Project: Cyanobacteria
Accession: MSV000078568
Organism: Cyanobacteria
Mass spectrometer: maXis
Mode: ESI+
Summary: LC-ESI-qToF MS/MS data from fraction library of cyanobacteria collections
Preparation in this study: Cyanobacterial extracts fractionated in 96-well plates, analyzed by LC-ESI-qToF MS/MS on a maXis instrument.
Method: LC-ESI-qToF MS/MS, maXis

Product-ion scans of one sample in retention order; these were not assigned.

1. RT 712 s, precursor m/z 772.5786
108.085 546 / 285.255 454 / 286.243 778 / 337.274 1000 / 409.459 445 / 576.378 463 / 687.523 426 / 769.522 639 /
770.521 648 / 770.845 685

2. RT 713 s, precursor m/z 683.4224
230.109 556 / 244.125 568 / 270.220 642 / 283.263 543 / 345.224 654 / 497.319 519 / 601.269 506 / 613.324 1000 /
614.352 568 / 663.468 519

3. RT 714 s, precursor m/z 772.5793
243.179 198 / 431.916 220 / 547.465 202 / 567.913 217 / 704.964 251 / 769.496 220 / 770.525 228 / 770.664 232 /
770.848 247 / 772.590 1000

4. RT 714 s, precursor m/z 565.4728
158.961 172 / 226.954 117 / 285.241 1000 / 286.244 223 / 337.274 367 / 338.274 152 / 430.917 161 / 547.467 409 /
548.472 197 / 565.478 133

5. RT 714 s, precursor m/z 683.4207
214.151 640 / 267.214 528 / 274.160 674 / 379.780 573 / 594.373 528 / 602.956 573 / 613.343 1000 / 681.380 596 /
681.430 910 / 681.522 550

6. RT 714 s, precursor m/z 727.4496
285.241 225 / 286.297 84 / 337.270 202 / 547.470 215 / 685.429 132 / 686.423 120 / 724.519 77 / 725.010 91 /
725.458 131 / 727.460 1000

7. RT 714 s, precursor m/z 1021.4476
158.968 93 / 226.946 93 / 469.277 249 / 561.301 85 / 749.511 1000 / 750.518 387 / 751.514 160 / 771.499 138 /
975.453 197 / 977.464 100

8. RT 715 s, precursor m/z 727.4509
147.080 77 / 226.948 102 / 285.240 231 / 286.246 50 / 547.464 96 / 685.434 66 / 709.527 58 / 724.467 91 /
725.015 59 / 727.459 1000

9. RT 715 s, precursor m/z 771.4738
158.962 445 / 162.969 240 / 226.951 1000 / 337.281 236 / 430.911 260 / 487.300 236 / 495.293 295 / 498.910 472 /
566.885 378 / 769.483 268

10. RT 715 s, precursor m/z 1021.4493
226.951 205 / 521.305 77 / 659.518 81 / 749.512 1000 / 750.518 395 / 751.532 170 / 771.492 78 / 839.501 87 /
975.451 169 / 976.456 147

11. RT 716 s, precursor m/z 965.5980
226.950 321 / 265.965 89 / 294.935 92 / 362.930 139 / 522.594 107 / 609.982 83 / 659.351 153 / 709.382 87 /
749.511 123 / 965.606 1000

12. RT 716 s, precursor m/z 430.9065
158.964 205 / 160.974 58 / 165.090 57 / 214.129 55 / 226.952 1000 / 228.961 59 / 252.875 61 / 362.929 102 /
429.267 70 / 429.318 107

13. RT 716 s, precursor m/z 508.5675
135.006 536 / 173.074 464 / 256.268 1000 / 284.292 824 / 284.329 480 / 421.227 552 / 437.233 880 / 442.288 464 /
506.527 504 / 506.578 480

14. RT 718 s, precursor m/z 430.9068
158.966 118 / 226.953 1000 / 311.300 58 / 362.925 44 / 429.319 153

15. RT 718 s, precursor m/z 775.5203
226.955 294 / 291.238 104 / 362.931 116 / 495.292 173 / 496.300 102 / 521.309 166 / 771.488 349 / 772.493 298 /
773.492 211 / 775.531 1000

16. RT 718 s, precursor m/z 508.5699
229.118 412 / 256.270 1000 / 260.140 404 / 284.290 632 / 285.338 596 / 441.299 750 / 460.951 426 / 465.808 390 /
492.176 434 / 506.519 478

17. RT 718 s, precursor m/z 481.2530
232.121 260 / 242.285 260 / 254.298 243 / 267.112 316 / 393.209 305 / 410.317 265 / 435.378 277 / 441.296 1000 /
442.294 395 / 479.248 311

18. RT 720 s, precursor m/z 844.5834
226.951 163 / 293.209 75 / 547.316 80 / 775.530 1000 / 776.437 76 / 776.531 559 / 777.530 191 / 797.514 138 /
798.499 123 / 844.592 282

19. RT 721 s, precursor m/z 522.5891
255.132 5 / 268.296 6 / 270.316 39 / 377.264 6 / 464.879 5 / 483.355 5 / 520.266 6 / 520.513 5 /
520.577 6 / 522.596 1000

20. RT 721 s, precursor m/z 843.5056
469.274 71 / 470.275 80 / 547.324 75 / 775.529 1000 / 776.531 432 / 777.536 166 / 778.543 50 / 797.508 75 /
798.528 57 / 843.507 61

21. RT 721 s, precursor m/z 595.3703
110.104 123 / 272.276 110 / 285.241 112 / 287.247 107 / 289.249 122 / 525.286 147 / 526.277 126 / 574.500 99 /
593.394 91 / 595.377 1000

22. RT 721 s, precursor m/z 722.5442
191.112 359 / 214.157 401 / 447.892 533 / 641.477 809 / 643.487 389 / 677.492 952 / 679.517 413 / 685.432 377 /
718.811 1000 / 719.817 581

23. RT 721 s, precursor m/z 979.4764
362.927 227 / 469.281 227 / 587.318 244 / 588.319 229 / 775.532 1000 / 776.535 795 / 777.543 342 / 797.508 418 /
933.488 204 / 934.500 207

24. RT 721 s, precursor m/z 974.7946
226.950 506 / 430.914 236 / 469.278 238 / 470.274 172 / 498.893 231 / 537.895 159 / 587.304 170 / 775.529 1000 /
776.536 622 / 933.470 312

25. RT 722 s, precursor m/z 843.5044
469.275 130 / 470.290 59 / 547.321 50 / 775.534 1000 / 776.534 447 / 777.534 88 / 797.510 67

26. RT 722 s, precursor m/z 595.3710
224.202 82 / 226.952 291 / 227.947 113 / 363.294 86 / 525.285 182 / 538.582 88 / 575.484 97 / 593.476 142 /
593.525 83 / 595.379 1000

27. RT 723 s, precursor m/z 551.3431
109.098 355 / 135.069 363 / 171.062 355 / 298.319 548 / 346.967 379 / 481.263 838 / 482.258 653 / 508.541 1000 /
509.544 637 / 549.310 548

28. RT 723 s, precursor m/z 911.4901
362.925 62 / 437.190 64 / 469.276 173 / 494.565 297 / 495.566 175 / 634.854 72 / 775.531 1000 / 776.531 561 /
777.540 127 / 909.737 74

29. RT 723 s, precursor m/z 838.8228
158.962 95 / 226.951 265 / 362.926 97 / 430.918 94 / 469.274 88 / 498.902 93 / 547.319 87 / 771.493 102 /
775.531 1000 / 776.536 292

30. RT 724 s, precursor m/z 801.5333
122.095 276 / 337.278 241 / 494.570 160 / 498.889 131 / 498.914 179 / 521.307 1000 / 522.312 350 / 799.486 316 /
799.560 167 / 799.607 219

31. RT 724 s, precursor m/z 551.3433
125.139 304 / 139.113 250 / 254.285 418 / 425.212 268 / 481.257 1000 / 508.546 286 / 510.547 318 / 512.226 277 /
530.919 255 / 548.855 477

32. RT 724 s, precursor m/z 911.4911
494.562 98 / 497.309 121 / 519.296 61 / 775.531 1000 / 776.533 688 / 777.532 146

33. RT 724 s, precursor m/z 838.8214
226.952 77 / 497.308 103 / 519.290 56 / 775.532 1000 / 776.533 321 / 797.511 74

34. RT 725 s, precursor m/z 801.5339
243.086 94 / 335.259 160 / 521.309 1000 / 522.313 175 / 592.495 109 / 797.522 129 / 798.608 414 / 799.484 307 /
799.611 325 / 799.699 97

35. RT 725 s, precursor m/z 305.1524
135.092 404 / 205.084 337 / 212.232 385 / 285.228 375 / 303.103 741 / 303.145 1000 / 303.196 452

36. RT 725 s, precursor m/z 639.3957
228.135 738 / 239.089 677 / 255.250 738 / 275.075 862 / 287.272 646 / 340.244 1000 / 443.272 677 / 569.312 892 /
569.432 723 / 637.301 662

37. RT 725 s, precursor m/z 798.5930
243.087 165 / 313.270 264 / 337.275 326 / 338.272 177 / 415.849 174 / 499.313 158 / 521.304 1000 / 522.310 623 /
792.535 158 / 798.601 887

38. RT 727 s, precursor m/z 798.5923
63.979 221 / 335.255 364 / 337.274 373 / 338.288 230 / 521.311 1000 / 574.490 272 / 591.502 640 / 715.617 240 /
795.544 253 / 796.513 235

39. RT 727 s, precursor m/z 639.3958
248.211 823 / 283.260 742 / 295.190 758 / 299.241 936 / 303.150 839 / 569.323 790 / 637.341 726 / 637.411 1000 /
637.523 726 / 637.609 726

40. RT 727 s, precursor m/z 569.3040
111.118 426 / 214.086 463 / 226.949 435 / 371.223 472 / 458.145 472 / 509.332 454 / 564.267 509 / 566.617 454 /
567.305 1000 / 567.452 593

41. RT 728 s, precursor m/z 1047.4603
497.303 289 / 498.312 157 / 519.278 157 / 537.300 206 / 559.289 141 / 775.532 1000 / 776.531 548 / 777.535 207 /
797.517 235 / 1002.481 151

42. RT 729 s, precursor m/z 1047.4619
157.183 76 / 497.428 89 / 519.425 145 / 520.426 116 / 775.719 1000 / 776.718 382 / 777.719 104 / 797.711 116 /
1001.722 233 / 1002.711 92

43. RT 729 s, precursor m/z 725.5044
108.129 286 / 243.177 260 / 374.363 270 / 637.571 270 / 657.511 362 / 684.150 255 / 685.598 1000 / 686.597 622 /
723.617 281 / 723.731 296

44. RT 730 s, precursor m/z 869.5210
227.007 159 / 339.369 107 / 431.014 149 / 519.415 183 / 523.450 113 / 524.442 102 / 801.740 1000 / 802.745 627 /
803.745 280 / 823.730 133

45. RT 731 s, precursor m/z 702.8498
159.042 343 / 227.061 1000 / 255.221 90 / 309.360 113 / 363.109 548 / 431.120 603 / 499.139 531 / 567.165 230 /
639.703 94 / 699.327 134

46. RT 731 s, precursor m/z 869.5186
159.040 197 / 227.061 557 / 363.105 148 / 519.540 133 / 523.572 138 / 524.574 150 / 567.164 136 / 801.936 1000 /
802.937 784 / 803.946 184

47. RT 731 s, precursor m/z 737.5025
119.112 419 / 159.042 483 / 221.248 357 / 227.058 615 / 431.119 1000 / 469.502 825 / 470.155 419 / 509.555 874 /
510.551 441 / 704.341 398

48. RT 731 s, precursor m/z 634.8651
159.041 645 / 227.058 870 / 266.102 197 / 295.081 197 / 363.103 867 / 365.112 206 / 395.363 260 / 431.124 1000 /
494.797 216 / 569.591 416

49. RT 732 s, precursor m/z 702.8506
159.002 289 / 198.030 76 / 227.006 1000 / 257.156 76 / 363.010 217 / 431.018 456 / 432.027 90 / 499.026 172 /
567.026 188 / 615.986 79

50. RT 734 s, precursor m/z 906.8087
226.952 1000 / 362.923 276 / 430.913 227 / 520.242 196 / 634.872 304 / 702.864 260 / 770.844 235 / 775.530 183 /
903.563 418 / 904.559 179

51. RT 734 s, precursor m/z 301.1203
165.021 1000 / 172.109 759 / 182.095 828 / 183.114 725 / 229.030 673 / 232.983 776 / 237.088 690 / 240.233 673 /
283.179 431 / 299.196 845

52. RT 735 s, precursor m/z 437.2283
184.932 730 / 185.954 714 / 291.196 667 / 305.041 619 / 320.941 778 / 397.359 746 / 434.393 651 / 434.449 587 /
435.279 1000 / 435.451 635

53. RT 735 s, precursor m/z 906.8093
227.007 1000 / 295.014 177 / 363.017 301 / 431.020 193 / 519.355 173 / 635.030 274 / 703.025 168 / 771.034 274 /
903.779 429 / 904.785 241

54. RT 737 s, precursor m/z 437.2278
266.026 505 / 301.037 556 / 320.931 636 / 346.229 495 / 366.268 455 / 371.256 1000 / 372.264 464 / 434.396 707 /
435.325 485 / 435.351 475

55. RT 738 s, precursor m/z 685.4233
227.005 140 / 253.149 43 / 266.025 84 / 363.008 46 / 448.011 51 / 587.715 48 / 614.491 57 / 619.544 51 /
682.568 57 / 683.603 1000

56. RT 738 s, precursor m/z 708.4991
439.315 172 / 495.389 1000 / 496.395 450 / 551.464 432 / 552.475 235 / 663.619 684 / 664.624 268 / 665.615 147 /
705.305 151 / 706.311 147

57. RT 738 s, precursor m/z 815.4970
150.165 1000 / 151.172 322 / 177.208 149 / 227.009 290 / 363.015 157 / 406.064 133 / 535.447 314 / 536.463 160 /
749.709 266 / 813.688 213

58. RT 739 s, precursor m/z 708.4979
439.308 349 / 440.312 91 / 495.388 1000 / 496.392 378 / 551.462 703 / 552.471 233 / 607.541 211 / 663.616 863 /
664.618 478 / 665.617 84

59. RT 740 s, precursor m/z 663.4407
227.008 559 / 363.018 321 / 383.236 453 / 431.023 294 / 439.307 853 / 495.388 1000 / 496.393 250 / 551.471 530 /
607.540 324 / 608.537 247

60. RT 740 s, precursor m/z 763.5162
227.006 547 / 266.022 365 / 469.414 394 / 483.415 671 / 488.989 353 / 513.154 318 / 521.433 453 / 685.591 1000 /
759.618 382 / 761.781 353

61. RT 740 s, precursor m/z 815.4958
135.140 70 / 150.165 1000 / 151.167 186 / 227.006 57

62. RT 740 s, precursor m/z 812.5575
148.149 42 / 150.165 1000 / 151.167 120 / 227.008 42 / 606.047 58

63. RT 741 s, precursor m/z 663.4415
363.021 122 / 383.235 114 / 431.023 104 / 439.313 621 / 440.318 204 / 495.391 1000 / 496.387 277 / 551.465 138 /
607.544 254 / 608.543 183

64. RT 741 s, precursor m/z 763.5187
227.010 1000 / 298.992 500 / 434.363 970 / 484.415 439 / 497.429 485 / 521.437 962 / 522.449 530 / 760.632 462 /
760.725 599 / 761.779 462

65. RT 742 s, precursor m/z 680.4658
439.312 413 / 495.390 898 / 496.394 390 / 497.395 132 / 551.466 512 / 552.466 139 / 607.543 140 / 663.618 1000 /
664.621 762 / 665.626 228

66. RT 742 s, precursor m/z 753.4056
94.112 193 / 227.064 119 / 419.458 91 / 685.775 1000 / 686.781 351 / 687.780 120 / 709.732 508 / 710.739 339 /
711.732 595 / 712.738 360

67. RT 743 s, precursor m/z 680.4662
439.423 281 / 495.512 862 / 496.517 229 / 551.600 321 / 552.603 191 / 607.692 156 / 608.702 85 / 663.781 1000 /
664.785 500 / 665.788 114

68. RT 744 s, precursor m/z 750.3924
227.064 75 / 685.773 255 / 686.775 127 / 693.693 74 / 709.733 1000 / 710.732 394 / 711.731 555 / 712.733 227 /
713.740 58 / 748.218 77

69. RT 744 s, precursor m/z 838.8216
173.164 1000 / 174.172 82 / 227.064 671 / 363.109 156 / 431.126 104 / 499.145 82 / 567.169 218 / 635.187 80 /
703.212 195 / 771.233 91

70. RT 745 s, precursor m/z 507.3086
227.065 289 / 271.104 224 / 374.347 206 / 437.452 1000 / 452.037 285 / 459.438 233 / 496.572 211 / 504.520 241 /
504.751 246 / 505.773 399

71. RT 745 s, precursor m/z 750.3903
419.354 63 / 685.608 152 / 686.605 103 / 709.553 1000 / 710.556 616 / 711.556 567 / 712.559 320 / 713.560 84

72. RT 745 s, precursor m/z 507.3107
184.936 226 / 227.245 199 / 301.036 299 / 328.294 204 / 437.349 1000 / 438.342 376 / 441.405 466 / 443.412 204 /
474.407 244 / 505.459 353

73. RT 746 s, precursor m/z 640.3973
108.109 570 / 227.008 890 / 341.104 500 / 369.033 510 / 475.257 550 / 570.452 1000 / 610.467 540 / 623.605 490 /
637.571 580 / 638.566 540

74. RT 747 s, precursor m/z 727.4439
685.433 1000 / 686.435 508 / 687.436 144

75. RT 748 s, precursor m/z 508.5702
226.956 691 / 252.872 691 / 279.150 765 / 284.305 706 / 407.189 721 / 418.207 765 / 438.237 779 / 492.407 809 /
504.834 779 / 505.333 1000

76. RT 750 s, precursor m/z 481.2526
155.065 568 / 224.215 790 / 271.075 555 / 317.074 555 / 343.151 506 / 345.895 531 / 412.114 568 / 441.296 1000 /
478.237 518 / 479.248 704

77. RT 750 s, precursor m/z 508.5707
109.076 734 / 256.268 767 / 313.329 817 / 373.085 850 / 395.158 717 / 471.115 967 / 505.442 750 / 506.288 850 /
506.336 1000 / 506.525 750

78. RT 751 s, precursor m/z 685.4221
81.992 106 / 140.084 103 / 158.962 125 / 226.949 187 / 239.095 128 / 522.576 85 / 681.420 84 / 682.364 90 /
683.418 722 / 685.422 1000

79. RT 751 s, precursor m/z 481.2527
106.083 51 / 140.958 52 / 172.976 49 / 226.951 52 / 248.200 60 / 256.251 54 / 441.293 65 / 478.245 50 /
479.240 52 / 481.252 1000
